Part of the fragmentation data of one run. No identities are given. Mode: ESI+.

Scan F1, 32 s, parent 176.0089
Ion at 69.9798, int. 6; Ion at 77.0029, int. 6
Ion at 86.0030, int. 26; Ion at 86.9931, int. 16
Ion at 95.0080, int. 100; Ion at 104.0136, int. 39
Ion at 116.0044, int. 24; Ion at 116.9945, int. 11
Ion at 125.0099, int. 10; Ion at 130.0764, int. 9

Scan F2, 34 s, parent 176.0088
Ion at 76.9959, int. 11; Ion at 82.9112, int. 10
Ion at 86.0018, int. 28; Ion at 86.9969, int. 11
Ion at 95.0083, int. 100; Ion at 95.9995, int. 22
Ion at 104.0138, int. 32; Ion at 116.0047, int. 23
Ion at 137.0052, int. 11; Ion at 146.0105, int. 15

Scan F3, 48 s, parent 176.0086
Ion at 77.0006, int. 12; Ion at 86.0033, int. 15
Ion at 86.9957, int. 21; Ion at 88.0018, int. 14
Ion at 95.0079, int. 100; Ion at 95.9998, int. 16
Ion at 97.0061, int. 9; Ion at 104.0138, int. 81
Ion at 116.0048, int. 14; Ion at 117.0054, int. 9

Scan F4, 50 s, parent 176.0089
Ion at 85.9869, int. 9; Ion at 86.0031, int. 31
Ion at 86.9974, int. 15; Ion at 87.9988, int. 21
Ion at 95.0084, int. 100; Ion at 102.9541, int. 9
Ion at 104.0119, int. 44; Ion at 116.0034, int. 47
Ion at 125.0081, int. 9; Ion at 146.0099, int. 9

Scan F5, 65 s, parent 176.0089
Ion at 81.9730, int. 5; Ion at 86.0022, int. 25
Ion at 87.9973, int. 5; Ion at 95.0089, int. 100
Ion at 95.9978, int. 12; Ion at 104.0180, int. 22
Ion at 116.0076, int. 23; Ion at 116.9946, int. 5
Ion at 119.9777, int. 5; Ion at 146.0048, int. 7

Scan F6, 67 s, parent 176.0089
Ion at 76.9991, int. 35; Ion at 86.0038, int. 62
Ion at 94.9857, int. 17; Ion at 95.0092, int. 100
Ion at 95.9986, int. 26; Ion at 104.0125, int. 83
Ion at 107.9935, int. 12; Ion at 116.0044, int. 18
Ion at 125.0120, int. 43; Ion at 146.0065, int. 17

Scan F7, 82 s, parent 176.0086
Ion at 85.9539, int. 10; Ion at 85.9855, int. 9
Ion at 86.0019, int. 26; Ion at 86.9917, int. 9
Ion at 95.0091, int. 100; Ion at 104.0138, int. 75
Ion at 116.0026, int. 10; Ion at 117.0004, int. 16
Ion at 126.0124, int. 13; Ion at 146.0057, int. 14

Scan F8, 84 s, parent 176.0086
Ion at 78.9898, int. 14; Ion at 86.0026, int. 66
Ion at 92.9941, int. 12; Ion at 95.0085, int. 100
Ion at 104.0135, int. 29; Ion at 116.0063, int. 73
Ion at 117.0024, int. 19; Ion at 125.0122, int. 25
Ion at 130.0323, int. 19; Ion at 137.0029, int. 13

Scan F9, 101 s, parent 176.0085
Ion at 77.9885, int. 4; Ion at 86.0038, int. 8
Ion at 86.9923, int. 7; Ion at 95.0099, int. 100
Ion at 95.9997, int. 14; Ion at 96.9960, int. 4
Ion at 97.9954, int. 6; Ion at 104.0134, int. 39
Ion at 116.0044, int. 9; Ion at 125.0087, int. 10

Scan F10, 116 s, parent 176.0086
Ion at 86.0018, int. 26; Ion at 86.9972, int. 16
Ion at 95.0095, int. 100; Ion at 96.0007, int. 26
Ion at 97.1147, int. 8; Ion at 104.0142, int. 52
Ion at 108.9928, int. 17; Ion at 116.0070, int. 62
Ion at 125.0122, int. 25; Ion at 146.0083, int. 33

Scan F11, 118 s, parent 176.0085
Ion at 86.0035, int. 56; Ion at 86.9953, int. 34
Ion at 87.1071, int. 10; Ion at 95.0086, int. 100
Ion at 104.0157, int. 49; Ion at 107.0005, int. 16
Ion at 116.0033, int. 20; Ion at 124.9968, int. 10
Ion at 125.0108, int. 15; Ion at 137.0015, int. 11

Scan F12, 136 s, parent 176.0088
Ion at 76.9987, int. 14; Ion at 86.0037, int. 38
Ion at 86.9911, int. 7; Ion at 95.0087, int. 100
Ion at 103.9798, int. 8; Ion at 104.0134, int. 45
Ion at 106.9990, int. 7; Ion at 109.9881, int. 14
Ion at 116.0040, int. 41; Ion at 125.0140, int. 31

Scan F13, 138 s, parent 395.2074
Ion at 91.0542, int. 4; Ion at 95.0855, int. 13
Ion at 105.0433, int. 4; Ion at 107.0833, int. 5
Ion at 109.0653, int. 4; Ion at 135.1189, int. 6
Ion at 151.0392, int. 42; Ion at 152.0448, int. 6
Ion at 165.0549, int. 100; Ion at 166.0561, int. 9

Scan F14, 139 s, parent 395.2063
Ion at 95.0493, int. 6; Ion at 95.0847, int. 18
Ion at 107.0842, int. 10; Ion at 123.0410, int. 7
Ion at 135.1191, int. 7; Ion at 151.0382, int. 40
Ion at 152.0417, int. 7; Ion at 165.0549, int. 100
Ion at 166.0572, int. 14; Ion at 207.0628, int. 6

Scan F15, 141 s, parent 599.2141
Ion at 79.0204, int. 100; Ion at 131.0502, int. 5
Ion at 137.0340, int. 5; Ion at 137.0595, int. 78
Ion at 138.0628, int. 6; Ion at 189.0927, int. 10
Ion at 291.1031, int. 5; Ion at 341.1379, int. 24
Ion at 342.1425, int. 5; Ion at 359.1461, int. 32

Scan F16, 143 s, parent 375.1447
Ion at 79.0527, int. 5; Ion at 129.0718, int. 12
Ion at 137.0599, int. 28; Ion at 145.0638, int. 4
Ion at 151.0399, int. 100; Ion at 152.0415, int. 11
Ion at 154.0581, int. 5; Ion at 157.0655, int. 4
Ion at 164.0764, int. 4; Ion at 327.1185, int. 5

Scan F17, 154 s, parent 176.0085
Ion at 77.9899, int. 2; Ion at 86.0019, int. 10
Ion at 86.9930, int. 9; Ion at 94.8603, int. 2
Ion at 95.0091, int. 100; Ion at 95.9995, int. 11
Ion at 104.0137, int. 30; Ion at 116.0054, int. 32
Ion at 125.0097, int. 10; Ion at 146.0125, int. 2

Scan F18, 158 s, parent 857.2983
Ion at 327.0510, int. 8; Ion at 342.0725, int. 9
Ion at 357.0976, int. 52; Ion at 358.1003, int. 10
Ion at 411.1453, int. 6; Ion at 429.1560, int. 100
Ion at 430.1591, int. 21

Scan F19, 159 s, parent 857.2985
Ion at 258.9561, int. 5; Ion at 327.0511, int. 18
Ion at 342.0712, int. 14; Ion at 357.0967, int. 58
Ion at 358.0964, int. 15; Ion at 372.1249, int. 5
Ion at 398.1141, int. 5; Ion at 429.1566, int. 100
Ion at 430.0572, int. 6; Ion at 430.1565, int. 25

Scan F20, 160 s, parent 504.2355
Ion at 86.0598, int. 9; Ion at 87.0421, int. 8
Ion at 128.0779, int. 7; Ion at 131.0482, int. 6
Ion at 144.1023, int. 5; Ion at 146.0923, int. 100
Ion at 189.0532, int. 28; Ion at 215.0724, int. 11
Ion at 257.0824, int. 27; Ion at 504.2351, int. 51

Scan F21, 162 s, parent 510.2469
Ion at 131.0477, int. 21; Ion at 189.0547, int. 77
Ion at 257.0820, int. 14; Ion at 313.0886, int. 13
Ion at 329.1121, int. 11; Ion at 339.1523, int. 18
Ion at 359.1279, int. 100; Ion at 408.1808, int. 21
Ion at 492.2376, int. 27; Ion at 510.2521, int. 77

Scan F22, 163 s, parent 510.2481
Ion at 121.0660, int. 13; Ion at 131.0484, int. 15
Ion at 152.1068, int. 8; Ion at 159.0451, int. 15
Ion at 189.0549, int. 100; Ion at 257.0812, int. 57
Ion at 258.0816, int. 11; Ion at 359.1335, int. 29
Ion at 492.2452, int. 9; Ion at 510.2533, int. 41

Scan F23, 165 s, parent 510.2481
Ion at 121.0657, int. 17; Ion at 131.0490, int. 15
Ion at 152.1075, int. 13; Ion at 159.0441, int. 21
Ion at 187.0402, int. 15; Ion at 189.0552, int. 100
Ion at 229.0868, int. 17; Ion at 257.0817, int. 89
Ion at 275.0932, int. 16; Ion at 510.2505, int. 18

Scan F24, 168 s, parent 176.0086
Ion at 77.0004, int. 13; Ion at 86.0039, int. 33
Ion at 86.9919, int. 14; Ion at 94.9941, int. 16
Ion at 95.0093, int. 100; Ion at 95.9987, int. 9
Ion at 104.0150, int. 13; Ion at 107.0029, int. 10
Ion at 116.0050, int. 31; Ion at 125.0109, int. 17

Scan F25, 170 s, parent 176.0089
Ion at 76.9974, int. 14; Ion at 86.0034, int. 32
Ion at 86.9908, int. 15; Ion at 95.0084, int. 100
Ion at 95.9989, int. 10; Ion at 104.0136, int. 55
Ion at 106.9999, int. 7; Ion at 116.0040, int. 42
Ion at 118.0028, int. 11; Ion at 146.0094, int. 8

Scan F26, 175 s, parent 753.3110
Ion at 159.0436, int. 11; Ion at 187.0386, int. 9
Ion at 189.0546, int. 50; Ion at 190.0590, int. 7
Ion at 215.0703, int. 9; Ion at 229.0864, int. 17
Ion at 257.0809, int. 100; Ion at 258.0851, int. 9
Ion at 275.0907, int. 8; Ion at 359.1507, int. 9

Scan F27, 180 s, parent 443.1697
Ion at 149.0236, int. 12; Ion at 341.0667, int. 37
Ion at 353.1024, int. 12; Ion at 356.0890, int. 10
Ion at 371.1131, int. 79; Ion at 372.1165, int. 16
Ion at 381.0988, int. 13; Ion at 383.1510, int. 9
Ion at 411.1428, int. 23; Ion at 443.1720, int. 100

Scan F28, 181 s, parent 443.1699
Ion at 149.0225, int. 21; Ion at 178.0598, int. 11
Ion at 313.0714, int. 9; Ion at 341.0663, int. 33
Ion at 357.0967, int. 15; Ion at 371.1132, int. 73
Ion at 372.1117, int. 12; Ion at 381.0917, int. 18
Ion at 411.1443, int. 21; Ion at 443.1725, int. 100

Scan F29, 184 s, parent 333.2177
Ion at 133.0750, int. 13; Ion at 134.0855, int. 14
Ion at 147.0907, int. 11; Ion at 157.0757, int. 15
Ion at 159.0929, int. 21; Ion at 199.1158, int. 12
Ion at 255.1845, int. 34; Ion at 297.1949, int. 45
Ion at 315.2055, int. 62; Ion at 333.2188, int. 100

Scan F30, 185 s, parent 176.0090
Ion at 76.9911, int. 7; Ion at 76.9998, int. 7
Ion at 86.0039, int. 49; Ion at 95.0089, int. 100
Ion at 95.9997, int. 8; Ion at 104.0131, int. 62
Ion at 116.0056, int. 34; Ion at 116.9994, int. 7
Ion at 125.0109, int. 16; Ion at 146.0034, int. 9

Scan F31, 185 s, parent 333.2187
Ion at 135.0914, int. 25; Ion at 136.0916, int. 20
Ion at 157.0811, int. 24; Ion at 159.0938, int. 28
Ion at 159.1167, int. 22; Ion at 172.1002, int. 32
Ion at 219.1079, int. 21; Ion at 297.1953, int. 37
Ion at 315.2064, int. 60; Ion at 333.2175, int. 100

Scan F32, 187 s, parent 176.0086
Ion at 76.9964, int. 4; Ion at 86.0023, int. 47
Ion at 86.9944, int. 6; Ion at 95.0097, int. 100
Ion at 95.9969, int. 9; Ion at 104.0144, int. 66
Ion at 106.9962, int. 4; Ion at 109.9883, int. 4
Ion at 114.1047, int. 5; Ion at 116.0043, int. 4

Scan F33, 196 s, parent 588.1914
Ion at 181.0489, int. 53; Ion at 218.0349, int. 16
Ion at 270.0653, int. 17; Ion at 285.1147, int. 10
Ion at 322.0965, int. 27; Ion at 359.0747, int. 13
Ion at 377.0909, int. 10; Ion at 394.1103, int. 12
Ion at 446.1396, int. 100; Ion at 447.1411, int. 12

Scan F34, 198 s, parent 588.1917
Ion at 181.0483, int. 53; Ion at 218.0343, int. 40
Ion at 270.0612, int. 27; Ion at 271.0459, int. 21
Ion at 285.1071, int. 40; Ion at 307.0961, int. 44
Ion at 322.0938, int. 55; Ion at 341.0734, int. 21
Ion at 377.0887, int. 20; Ion at 446.1433, int. 100

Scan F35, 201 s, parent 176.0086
Ion at 77.9884, int. 11; Ion at 86.0027, int. 51
Ion at 86.9990, int. 13; Ion at 95.0087, int. 100
Ion at 95.9990, int. 37; Ion at 104.0137, int. 41
Ion at 107.0006, int. 8; Ion at 116.0047, int. 41
Ion at 125.0108, int. 23; Ion at 145.9870, int. 8

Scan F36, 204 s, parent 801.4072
Ion at 237.0796, int. 5; Ion at 255.0879, int. 7
Ion at 279.0902, int. 12; Ion at 293.1046, int. 7
Ion at 297.0991, int. 24; Ion at 311.1161, int. 19
Ion at 329.1269, int. 68; Ion at 330.1295, int. 9
Ion at 547.2582, int. 100; Ion at 548.2622, int. 22

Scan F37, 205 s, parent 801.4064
Ion at 237.0820, int. 11; Ion at 255.0889, int. 24
Ion at 257.1049, int. 9; Ion at 279.0925, int. 23
Ion at 297.0997, int. 38; Ion at 311.1161, int. 28
Ion at 329.1270, int. 100; Ion at 330.1289, int. 13
Ion at 547.2581, int. 95; Ion at 548.2631, int. 28

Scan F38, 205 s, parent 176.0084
Ion at 78.9932, int. 9; Ion at 86.0022, int. 39
Ion at 86.9932, int. 23; Ion at 95.0091, int. 100
Ion at 95.9964, int. 7; Ion at 104.0143, int. 44
Ion at 106.9995, int. 10; Ion at 116.0040, int. 32
Ion at 125.0104, int. 16; Ion at 146.0066, int. 37

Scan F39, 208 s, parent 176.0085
Ion at 76.9976, int. 20; Ion at 86.0029, int. 59
Ion at 86.0683, int. 25; Ion at 95.0092, int. 100
Ion at 95.9983, int. 19; Ion at 104.0134, int. 73
Ion at 107.0006, int. 15; Ion at 116.0059, int. 67
Ion at 125.0102, int. 24; Ion at 137.0093, int. 14

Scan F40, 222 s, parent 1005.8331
Ion at 393.0870, int. 9; Ion at 408.1090, int. 51
Ion at 409.1135, int. 8; Ion at 414.1302, int. 18
Ion at 416.1227, int. 8; Ion at 423.1345, int. 100
Ion at 424.1374, int. 14; Ion at 611.2032, int. 93
Ion at 611.7043, int. 61; Ion at 612.2048, int. 21

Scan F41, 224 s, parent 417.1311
Ion at 157.1033, int. 39; Ion at 158.0710, int. 41
Ion at 185.1180, int. 48; Ion at 189.0113, int. 43
Ion at 189.0580, int. 100; Ion at 190.0663, int. 63
Ion at 198.1331, int. 45; Ion at 229.0873, int. 38
Ion at 257.0852, int. 74; Ion at 338.2287, int. 41

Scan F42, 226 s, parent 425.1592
Ion at 187.0406, int. 17; Ion at 203.0728, int. 5
Ion at 349.1060, int. 5; Ion at 361.1187, int. 6
Ion at 363.0976, int. 7; Ion at 367.1168, int. 11
Ion at 377.1031, int. 6; Ion at 395.1201, int. 31
Ion at 396.1231, int. 5; Ion at 425.1654, int. 100

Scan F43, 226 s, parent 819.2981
Ion at 187.0383, int. 3; Ion at 365.1025, int. 4
Ion at 379.1240, int. 3; Ion at 395.1183, int. 13
Ion at 395.1528, int. 15; Ion at 396.1607, int. 3
Ion at 410.1401, int. 4; Ion at 425.1656, int. 100
Ion at 425.3246, int. 4; Ion at 426.1681, int. 20

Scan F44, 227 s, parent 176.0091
Ion at 86.0055, int. 12; Ion at 86.9887, int. 15
Ion at 95.0094, int. 100; Ion at 96.0017, int. 12
Ion at 104.0146, int. 48; Ion at 108.9929, int. 6
Ion at 116.0057, int. 41; Ion at 125.0074, int. 13
Ion at 130.9928, int. 6; Ion at 146.0099, int. 11

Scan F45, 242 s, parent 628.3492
Ion at 159.0436, int. 15; Ion at 173.1326, int. 10
Ion at 175.0381, int. 7; Ion at 187.0403, int. 13
Ion at 189.0555, int. 78; Ion at 215.0736, int. 19
Ion at 217.1624, int. 13; Ion at 229.0869, int. 33
Ion at 257.0817, int. 100; Ion at 258.0812, int. 13

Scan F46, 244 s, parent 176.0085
Ion at 86.0035, int. 43; Ion at 86.9943, int. 11
Ion at 87.9988, int. 7; Ion at 95.0091, int. 100
Ion at 104.0131, int. 28; Ion at 107.0019, int. 6
Ion at 107.9894, int. 6; Ion at 116.0072, int. 13
Ion at 125.0108, int. 21; Ion at 146.0092, int. 10

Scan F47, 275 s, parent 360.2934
Ion at 79.0205, int. 100; Ion at 83.0821, int. 10
Ion at 96.0814, int. 9; Ion at 114.0920, int. 13
Ion at 135.1141, int. 12; Ion at 142.1216, int. 8
Ion at 195.1738, int. 8; Ion at 247.2442, int. 8
Ion at 265.2513, int. 16; Ion at 282.2791, int. 43

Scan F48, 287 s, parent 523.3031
Ion at 85.1005, int. 3; Ion at 145.1034, int. 2
Ion at 226.2164, int. 2; Ion at 271.3234, int. 2
Ion at 277.1426, int. 28; Ion at 278.1440, int. 3
Ion at 280.1948, int. 2; Ion at 437.6638, int. 2
Ion at 480.3116, int. 2; Ion at 523.3068, int. 100

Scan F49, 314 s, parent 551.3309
Ion at 249.0685, int. 42; Ion at 250.0673, int. 5
Ion at 305.1312, int. 56; Ion at 306.1275, int. 6
Ion at 361.1924, int. 100; Ion at 362.1969, int. 14
Ion at 417.2546, int. 42; Ion at 418.2599, int. 7
Ion at 473.3187, int. 55; Ion at 474.3202, int. 16

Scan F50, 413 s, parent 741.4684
Ion at 327.0833, int. 22; Ion at 383.1397, int. 29
Ion at 439.2052, int. 46; Ion at 495.2682, int. 67
Ion at 551.3300, int. 45; Ion at 552.3370, int. 22
Ion at 607.3936, int. 62; Ion at 608.4001, int. 22
Ion at 663.4597, int. 100; Ion at 664.4630, int. 34

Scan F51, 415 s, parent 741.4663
Ion at 327.0786, int. 17; Ion at 383.1451, int. 31
Ion at 439.2053, int. 51; Ion at 495.2686, int. 88
Ion at 496.2741, int. 27; Ion at 551.3336, int. 49
Ion at 607.3939, int. 44; Ion at 608.3968, int. 18
Ion at 663.4551, int. 100; Ion at 664.4662, int. 23

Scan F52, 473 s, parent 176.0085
Ion at 76.9988, int. 5; Ion at 86.0043, int. 16
Ion at 86.9938, int. 9; Ion at 95.0097, int. 100
Ion at 96.0007, int. 8; Ion at 104.0148, int. 43
Ion at 106.9993, int. 4; Ion at 116.0062, int. 29
Ion at 125.0126, int. 14; Ion at 146.0081, int. 7

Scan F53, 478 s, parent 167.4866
Ion at 87.0227, int. 33; Ion at 100.0011, int. 100
Ion at 101.0026, int. 27; Ion at 101.9983, int. 98
Ion at 102.9730, int. 32; Ion at 108.0170, int. 35
Ion at 109.0060, int. 50; Ion at 111.0094, int. 33
Ion at 120.9841, int. 51; Ion at 155.9562, int. 34

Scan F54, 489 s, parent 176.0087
Ion at 86.0035, int. 31; Ion at 86.9884, int. 8
Ion at 95.0087, int. 100; Ion at 95.9996, int. 15
Ion at 104.0139, int. 29; Ion at 107.0003, int. 8
Ion at 116.0062, int. 39; Ion at 125.0087, int. 6
Ion at 126.0082, int. 5; Ion at 146.0070, int. 15

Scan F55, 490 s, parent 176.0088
Ion at 86.0039, int. 40; Ion at 86.9944, int. 12
Ion at 87.9986, int. 9; Ion at 95.0094, int. 100
Ion at 95.9988, int. 14; Ion at 99.0020, int. 5
Ion at 104.0141, int. 47; Ion at 109.9915, int. 11
Ion at 116.0080, int. 22; Ion at 146.0072, int. 11

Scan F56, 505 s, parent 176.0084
Ion at 76.9976, int. 8; Ion at 86.0028, int. 34
Ion at 86.9942, int. 10; Ion at 95.0089, int. 100
Ion at 97.0001, int. 9; Ion at 97.9934, int. 11
Ion at 104.0141, int. 36; Ion at 116.0052, int. 12
Ion at 125.0117, int. 22; Ion at 146.0068, int. 9

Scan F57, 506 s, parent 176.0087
Ion at 76.9971, int. 6; Ion at 86.0034, int. 35
Ion at 86.1229, int. 6; Ion at 86.9922, int. 12
Ion at 95.0086, int. 100; Ion at 104.0133, int. 37
Ion at 108.8863, int. 4; Ion at 116.0045, int. 17
Ion at 125.0133, int. 20; Ion at 146.0065, int. 5

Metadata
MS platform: Maxis II HD Bruker q-TOF
Run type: standard
Material: 4,6-dihydroxy-2-(hydroxymethyl)-5-propan-2-ylcyclohex-2-en-1-one
Data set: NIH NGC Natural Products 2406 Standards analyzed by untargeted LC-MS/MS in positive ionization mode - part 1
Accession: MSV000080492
